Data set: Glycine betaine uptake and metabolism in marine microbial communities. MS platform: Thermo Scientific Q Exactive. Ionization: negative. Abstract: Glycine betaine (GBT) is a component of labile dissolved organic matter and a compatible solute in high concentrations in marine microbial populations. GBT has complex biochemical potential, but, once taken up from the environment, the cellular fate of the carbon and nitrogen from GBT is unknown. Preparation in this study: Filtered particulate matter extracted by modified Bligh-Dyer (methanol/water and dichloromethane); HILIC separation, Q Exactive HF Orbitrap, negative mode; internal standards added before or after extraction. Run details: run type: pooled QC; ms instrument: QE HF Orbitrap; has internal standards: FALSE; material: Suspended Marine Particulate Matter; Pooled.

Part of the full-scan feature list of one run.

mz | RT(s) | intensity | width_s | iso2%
69.008 | 1184 | 2.9e5 | 9 | -
177.078 | 1184 | 2.6e5 | 6 | -
137.035 | 1184 | 2.3e5 | 9 | -
97.040 | 1184 | 2.1e5 | 28 | -
202.073 | 1184 | 2.1e5 | 14 | -
133.040 | 1184 | 2.1e5 | 12 | -
152.046 | 1184 | 2.0e5 | 16 | -
166.062 | 1184 | 1.9e5 | 15 | -
94.029 | 1184 | 1.8e5 | 8 | -
173.046 | 1184 | 1.8e5 | 15 | -
123.019 | 1184 | 1.4e5 | 8 | -
140.046 | 1184 | 1.3e5 | 16 | -
96.008 | 1185 | 2.0e5 | 13 | -
304.921 | 1185 | 1.6e5 | 18 | -
152.983 | 1185 | 1.3e5 | 26 | -
160.062 | 1185 | 1.2e5 | 12 | -
89.023 | 1185 | 1.2e5 | 25 | -
61.010 | 1188 | 2.1e5 | 17 | -
60.973 | 1188 | 1.9e5 | 18 | -
297.886 | 1188 | 1.9e5 | 29 | -
98.966 | 1188 | 1.4e5 | 10 | -
61.027 | 1190 | 2.8e5 | 20 | -
308.882 | 1190 | 1.3e5 | 4 | -
289.897 | 1190 | 1.1e5 | 16 | -
198.078 | 1191 | 2.6e5 | 22 | -
228.004 | 1191 | 2.0e5 | 33 | -
129.055 | 1191 | 1.7e5 | 30 | -
190.073 | 1191 | 1.5e5 | 7 | -
262.908 | 1192 | 2.6e5 | 22 | -
92.049 | 1192 | 1.1e5 | 20 | -
116.933 | 1192 | 1.0e5 | 9 | -
256.236 | 1193 | 1.4e5 | 9 | -
184.937 | 1193 | 1.2e5 | 6 | -
214.934 | 1194 | 1.5e5 | 8 | -
277.890 | 1194 | 1.4e5 | 16 | -
60.974 | 1195 | 1.9e5 | 14 | -
61.010 | 1195 | 1.8e5 | 19 | -
61.002 | 1196 | 6.5e5 | 10 | -
61.004 | 1196 | 4.0e5 | 5 | -
227.916 | 1196 | 1.2e5 | 24 | -
434.842 | 1196 | 1.0e5 | 6 | -
61.017 | 1197 | 4.1e5 | 5 | -
87.019 | 1199 | 1.3e5 | 32 | -
111.019 | 1200 | 1.5e5 | 10 | -
165.019 | 1200 | 1.4e5 | 40 | -
152.046 | 1200 | 1.2e5 | 8 | -
60.957 | 1201 | 3.2e5 | 14 | -
202.073 | 1202 | 1.6e5 | 5 | -
235.905 | 1202 | 1.5e5 | 9 | -
97.040 | 1202 | 1.2e5 | 5 | -
350.869 | 1203 | 2.1e5 | 20 | -
190.073 | 1203 | 1.1e5 | 6 | -
75.993 | 1204 | 1.5e5 | 20 | -
93.008 | 1204 | 1.4e5 | 5 | -
184.007 | 1204 | 1.3e5 | 18 | -
112.998 | 1204 | 1.1e5 | 6 | -
187.062 | 1205 | 1.5e5 | 6 | -
309.894 | 1205 | 1.3e5 | 9 | -
246.930 | 1206 | 3.7e5 | 100 | -
88.003 | 1206 | 1.5e5 | 25 | -
259.920 | 1206 | 1.2e5 | 21 | -
87.019 | 1207 | 1.1e5 | 12 | -
412.850 | 1208 | 1.1e5 | 5 | -
239.923 | 1209 | 1.3e5 | 11 | -
330.872 | 1209 | 1.2e5 | 5 | -
373.872 | 1209 | 1.2e5 | 6 | -
403.850 | 1209 | 1.1e5 | 9 | -
247.912 | 1210 | 2.7e5 | 25 | -
255.901 | 1210 | 1.2e5 | 13 | -
280.898 | 1211 | 2.6e5 | 12 | -
500.816 | 1211 | 1.2e5 | 7 | -
256.236 | 1211 | 1.1e5 | 12 | -
339.905 | 1211 | 9.9e4 | 9 | -
451.853 | 1212 | 1.2e5 | 8 | -
506.832 | 1212 | 1.2e5 | 5 | -
309.894 | 1214 | 1.1e5 | 7 | -
131.035 | 1215 | 6.4e5 | 6 | -
157.051 | 1215 | 4.1e5 | 6 | -
61.017 | 1215 | 4.0e5 | 49 | -
159.067 | 1215 | 3.7e5 | 10 | -
187.062 | 1215 | 2.5e5 | 7 | -
135.056 | 1215 | 1.9e5 | 14 | -
216.089 | 1215 | 1.8e5 | 7 | -
63.999 | 1215 | 1.6e5 | 8 | -
201.078 | 1215 | 1.5e5 | 7 | -
210.078 | 1215 | 9.1e4 | 8 | -
134.035 | 1216 | 6.4e5 | 7 | -
92.024 | 1216 | 6.3e5 | 9 | -
171.067 | 1216 | 4.9e5 | 9 | -
105.045 | 1216 | 4.8e5 | 10 | -
107.024 | 1216 | 4.6e5 | 9 | -
123.055 | 1216 | 4.6e5 | 10 | -
121.040 | 1216 | 3.5e5 | 9 | -
149.046 | 1216 | 3.5e5 | 5 | -
189.078 | 1216 | 3.2e5 | 8 | -
160.051 | 1216 | 2.9e5 | 7 | -
292.906 | 1216 | 2.4e5 | 12 | -
133.040 | 1216 | 2.3e5 | 8 | -
60.966 | 1216 | 2.2e5 | 15 | -
93.008 | 1216 | 2.2e5 | 5 | -
173.046 | 1216 | 2.1e5 | 10 | -
114.019 | 1216 | 2.1e5 | 26 | -
198.078 | 1216 | 2.0e5 | 12 | -
144.056 | 1216 | 1.9e5 | 21 | -
146.035 | 1216 | 1.9e5 | 30 | -
164.046 | 1216 | 1.9e5 | 10 | -
140.046 | 1216 | 1.8e5 | 35 | -
172.062 | 1216 | 1.8e5 | 7 | -
119.024 | 1216 | 1.8e5 | 8 | -
138.030 | 1216 | 1.7e5 | 28 | -
191.057 | 1216 | 1.7e5 | 8 | -
146.072 | 1216 | 1.7e5 | 37 | -
184.062 | 1216 | 1.6e5 | 3 | -
178.062 | 1216 | 1.5e5 | 8 | -
214.081 | 1216 | 1.5e5 | 62 | -
84.019 | 1216 | 1.4e5 | 5 | -
365.884 | 1217 | 1.2e5 | 8 | -
308.883 | 1220 | 2.2e5 | 19 | -
227.916 | 1221 | 1.1e5 | 6 | -
361.865 | 1221 | 1.1e5 | 15 | -
171.138 | 1221 | 9.7e4 | 8 | -
95.024 | 1222 | 4.3e5 | 16 | -
66.009 | 1222 | 3.8e5 | 28 | -
113.035 | 1222 | 1.8e5 | 8 | -
94.029 | 1222 | 1.3e5 | 32 | -
109.941 | 1222 | 9.2e4 | 8 | -
300.895 | 1223 | 2.8e5 | 41 | -
72.008 | 1223 | 1.5e5 | 23 | -
150.030 | 1223 | 1.3e5 | 6 | -
325.892 | 1223 | 1.2e5 | 15 | -
255.901 | 1224 | 1.2e5 | 8 | -
130.040 | 1227 | 5.0e5 | 14 | -
61.036 | 1227 | 2.9e5 | 19 | -
133.040 | 1227 | 1.8e5 | 20 | -
172.062 | 1227 | 1.6e5 | 16 | -
417.856 | 1227 | 2.2e5 | 31 | -
501.826 | 1227 | 1.3e5 | 12 | -
249.970 | 1227 | 1.0e5 | 27 | -
336.889 | 1228 | 2.9e5 | 43 | -
250.921 | 1228 | 2.8e5 | 8 | -
308.883 | 1228 | 2.0e5 | 15 | -
123.901 | 1228 | 1.8e5 | 65 | -
184.007 | 1228 | 1.6e5 | 16 | -
451.854 | 1229 | 1.1e5 | 9 | -
450.843 | 1230 | 1.9e5 | 8 | -
129.055 | 1230 | 1.3e5 | 40 | -
350.869 | 1230 | 1.3e5 | 9 | -
406.859 | 1231 | 2.4e5 | 10 | -
515.831 | 1231 | 1.3e5 | 7 | -
213.074 | 1231 | 1.3e5 | 8 | -
484.838 | 1231 | 1.3e5 | 16 | -
154.061 | 1231 | 1.1e5 | 9 | -
303.903 | 1232 | 3.3e5 | 26 | -
61.027 | 1232 | 3.2e5 | 73 | -
311.892 | 1232 | 2.5e5 | 17 | -
353.877 | 1232 | 2.4e5 | 28 | -
397.860 | 1232 | 2.3e5 | 24 | -
492.828 | 1232 | 1.8e5 | 34 | -
283.907 | 1233 | 2.5e5 | 48 | -
96.008 | 1233 | 1.7e5 | 30 | -
462.850 | 1233 | 1.5e5 | 32 | -
75.993 | 1233 | 1.5e5 | 11 | -
61.005 | 1234 | 2.8e5 | 8 | -
87.019 | 1234 | 1.5e5 | 13 | -
127.050 | 1234 | 1.4e5 | 8 | -
146.024 | 1234 | 1.0e5 | 12 | -
61.003 | 1235 | 3.2e5 | 7 | -
386.863 | 1235 | 1.7e5 | 41 | -
286.923 | 1235 | 1.7e5 | 33 | -
201.078 | 1235 | 1.6e5 | 7 | -
107.037 | 1235 | 1.5e5 | 10 | -
398.871 | 1235 | 1.5e5 | 11 | -
178.062 | 1235 | 1.0e5 | 7 | -
213.089 | 1235 | 7.6e4 | 6 | -
89.023 | 1236 | 1.2e5 | 12 | -
288.887 | 1237 | 1.8e5 | 9 | -
123.019 | 1237 | 1.3e5 | 11 | -
125.035 | 1238 | 3.3e5 | 7 | -
65.997 | 1238 | 2.8e5 | 8 | -
333.881 | 1238 | 2.7e5 | 28 | -
187.062 | 1238 | 2.0e5 | 19 | -
228.001 | 1238 | 1.9e5 | 50 | -
60.973 | 1238 | 1.8e5 | 13 | -
61.010 | 1238 | 1.5e5 | 33 | -
210.059 | 1238 | 1.3e5 | 15 | -
96.987 | 1238 | 1.2e5 | 8 | -
116.024 | 1238 | 1.2e5 | 10 | -
139.050 | 1238 | 1.1e5 | 16 | -
105.935 | 1239 | 1.6e5 | 73 | -
112.998 | 1239 | 1.1e5 | 9 | -
184.007 | 1240 | 1.1e5 | 6 | -
434.844 | 1241 | 2.9e5 | 21 | -
267.909 | 1241 | 1.0e5 | 7 | -
88.003 | 1242 | 1.0e5 | 8 | -
184.968 | 1242 | 8.8e4 | 8 | -
120.971 | 1243 | 3.6e5 | 36 | -
367.883 | 1245 | 2.0e5 | 30 | -
341.869 | 1245 | 1.8e5 | 57 | -
117.018 | 1245 | 1.8e5 | 40 | -
239.923 | 1245 | 9.9e4 | 8 | -
